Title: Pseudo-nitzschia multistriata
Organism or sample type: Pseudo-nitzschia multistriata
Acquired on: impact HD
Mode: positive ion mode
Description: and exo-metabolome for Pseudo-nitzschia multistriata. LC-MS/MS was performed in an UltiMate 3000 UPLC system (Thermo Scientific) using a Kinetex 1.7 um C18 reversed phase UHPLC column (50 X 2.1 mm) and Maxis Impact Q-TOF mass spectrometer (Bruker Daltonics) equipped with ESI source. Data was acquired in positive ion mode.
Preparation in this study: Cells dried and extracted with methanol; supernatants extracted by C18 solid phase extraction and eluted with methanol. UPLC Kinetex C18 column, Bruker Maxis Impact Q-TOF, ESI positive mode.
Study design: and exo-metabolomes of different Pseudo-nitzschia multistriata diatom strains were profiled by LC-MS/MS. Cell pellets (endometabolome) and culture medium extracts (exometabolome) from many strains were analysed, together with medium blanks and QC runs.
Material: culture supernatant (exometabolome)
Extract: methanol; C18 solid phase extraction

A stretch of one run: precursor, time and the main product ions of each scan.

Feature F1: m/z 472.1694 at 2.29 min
351.089 62
296.115 154
295.113 999
257.040 71
229.042 120
191.054 54
183.012 72
164.040 131
160.012 423
124.998 47
122.043 143
113.998 93
107.009 49
104.029 67

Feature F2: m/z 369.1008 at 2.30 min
325.107 79
279.099 219
193.071 421
174.029 478
161.015 96
160.012 999
146.030 99
137.000 81
128.017 888
123.042 90
122.034 115
113.998 350
107.010 170
99.998 114

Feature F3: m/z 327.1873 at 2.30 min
325.147 185
279.099 186
233.144 191
193.071 329
174.028 308
164.042 209
139.042 169
128.016 999
123.042 279
122.032 204
110.032 152
107.009 195
105.029 136
91.011 287

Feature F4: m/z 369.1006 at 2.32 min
325.109 89
279.099 194
229.041 88
193.071 384
174.030 450
161.014 76
160.012 999
128.017 856
122.034 86
113.999 293
107.009 152
99.998 97
89.016 88
86.982 77

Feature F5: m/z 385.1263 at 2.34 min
315.077 62
314.072 202
283.088 54
282.093 155
281.090 999
263.077 53
254.095 87
253.092 561
251.077 65
144.014 60
139.064 60
123.042 118
122.034 150
110.032 213

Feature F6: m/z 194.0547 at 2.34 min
150.059 68
148.044 57
134.025 72
128.032 64
108.011 84
107.009 877
106.008 66
105.030 61
105.004 999
95.007 766
91.012 93
85.007 89
79.008 326
76.992 483

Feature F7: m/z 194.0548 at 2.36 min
192.077 74
178.056 58
148.042 49
122.060 52
108.013 61
107.009 950
106.009 70
105.029 90
105.004 999
95.007 685
91.011 82
79.009 257
77.997 59
76.992 475

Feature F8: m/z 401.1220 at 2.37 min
399.184 204
281.089 538
253.093 225
249.114 196
237.113 153
221.116 126
173.040 226
167.062 125
160.012 138
124.042 124
123.041 386
122.035 999
110.032 241
106.025 238

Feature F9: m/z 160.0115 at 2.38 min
160.011 83
147.046 104
146.037 72
143.043 68
132.031 64
115.998 65
115.015 87
113.999 999
106.025 64
105.029 53
105.002 58
91.011 86
86.982 402
84.967 46

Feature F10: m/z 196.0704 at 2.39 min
178.057 120
133.067 71
108.013 88
107.046 65
107.009 999
106.007 56
105.030 62
105.005 933
96.010 75
95.007 594
91.013 52
85.008 291
79.008 278
76.993 420

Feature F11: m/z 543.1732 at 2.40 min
367.140 165
333.077 259
304.115 127
201.041 164
194.075 134
193.072 135
191.056 124
176.062 130
164.041 153
160.012 999
140.037 647
113.999 131
110.021 390
106.025 294

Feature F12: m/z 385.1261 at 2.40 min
385.127 197
367.115 100
314.072 160
282.091 121
281.090 729
253.092 353
167.063 134
160.012 91
154.011 68
139.064 107
123.041 404
122.034 999
110.032 184
106.025 86

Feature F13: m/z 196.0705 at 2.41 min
178.058 111
108.013 78
107.009 999
106.008 51
105.004 765
96.011 55
95.007 590
91.011 44
85.008 288
79.009 232
76.992 534

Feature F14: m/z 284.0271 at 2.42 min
220.989 118
166.936 160
148.922 99
148.011 90
140.932 65
138.936 735
123.043 124
117.953 135
116.945 88
110.031 73
106.958 737
104.942 999
96.881 72
72.963 137

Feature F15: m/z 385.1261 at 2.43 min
385.129 141
314.072 172
282.092 155
281.090 898
254.096 80
253.092 326
174.030 86
173.042 92
167.063 123
160.012 188
123.042 439
122.034 999
110.032 201
106.025 208

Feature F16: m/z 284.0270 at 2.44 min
220.989 97
166.935 133
149.064 75
148.922 85
148.010 100
140.931 86
138.936 748
123.043 226
117.953 156
116.945 92
106.958 766
106.939 99
104.943 999
72.963 135

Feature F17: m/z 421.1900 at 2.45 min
421.192 42
250.118 154
249.115 999
222.119 47
221.117 342
204.088 44
124.050 77
123.042 136
122.034 206

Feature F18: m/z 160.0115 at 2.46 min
133.975 72
133.041 135
132.034 103
120.972 72
117.033 137
115.015 118
115.001 103
113.999 999
106.024 247
105.030 134
91.011 186
88.995 91
86.983 571
70.018 118

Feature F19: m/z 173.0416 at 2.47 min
173.042 226
156.032 111
155.029 999
145.043 87
128.014 304
104.009 333

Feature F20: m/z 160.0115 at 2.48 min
160.011 92
133.039 130
132.033 118
131.052 61
129.032 59
119.048 74
117.032 53
115.017 57
113.999 999
106.024 108
105.029 69
91.010 64
86.982 435
70.018 88

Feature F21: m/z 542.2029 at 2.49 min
540.303 226
539.302 342
333.078 348
279.096 222
259.054 216
201.041 229
193.071 320
191.057 310
174.029 345
173.042 568
160.012 999
148.043 267
122.035 235
106.025 688

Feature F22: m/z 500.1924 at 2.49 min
333.078 242
259.056 244
201.041 211
174.030 225
173.042 999
160.012 589
151.054 208
146.048 199
134.025 176
133.052 182
123.044 208
122.034 478
106.025 867
89.016 230

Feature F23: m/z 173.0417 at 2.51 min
173.042 202
156.032 138
155.029 999
145.043 95
128.013 391
105.009 57
104.009 500

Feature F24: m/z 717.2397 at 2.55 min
514.209 235
334.105 195
333.077 392
325.113 242
324.123 999
307.097 335
306.109 146
279.098 171
201.041 172
191.058 335
175.057 135
174.029 438
160.012 363
106.025 437

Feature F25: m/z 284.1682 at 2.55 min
148.028 260
141.057 108
137.098 140
130.014 345
123.043 79
107.046 63
102.014 221
95.043 519
93.026 79
84.000 349
82.029 61
81.025 999
79.008 112
69.022 97

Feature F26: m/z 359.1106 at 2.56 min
333.078 142
324.123 91
307.096 97
259.052 129
201.040 158
189.042 83
175.057 114
174.030 201
173.042 117
160.012 999
128.016 125
113.999 361
106.025 438
86.982 113

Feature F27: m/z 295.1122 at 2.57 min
295.114 318
191.056 133
164.041 572
161.062 129
159.045 343
149.064 149
145.068 119
133.066 146
123.041 137
107.009 999
105.028 153
105.005 107
95.006 150
81.025 145

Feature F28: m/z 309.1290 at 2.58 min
307.223 435
307.136 358
291.195 224
290.194 999
277.058 628
262.199 173
246.035 170
157.070 168
133.067 197
123.043 166
119.047 187
107.010 217
106.025 214
105.031 294

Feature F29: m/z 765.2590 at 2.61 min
370.104 123
369.101 630
351.089 153
327.107 61
326.112 175
325.108 992
295.113 61
279.099 194
193.071 177
174.030 351
162.009 47
161.015 89
160.012 999
128.017 77

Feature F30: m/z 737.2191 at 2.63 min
371.100 42
370.104 139
369.101 712
351.089 139
327.107 60
326.111 186
325.108 999
279.099 206
193.071 200
174.029 337
161.015 72
160.012 991
128.017 80
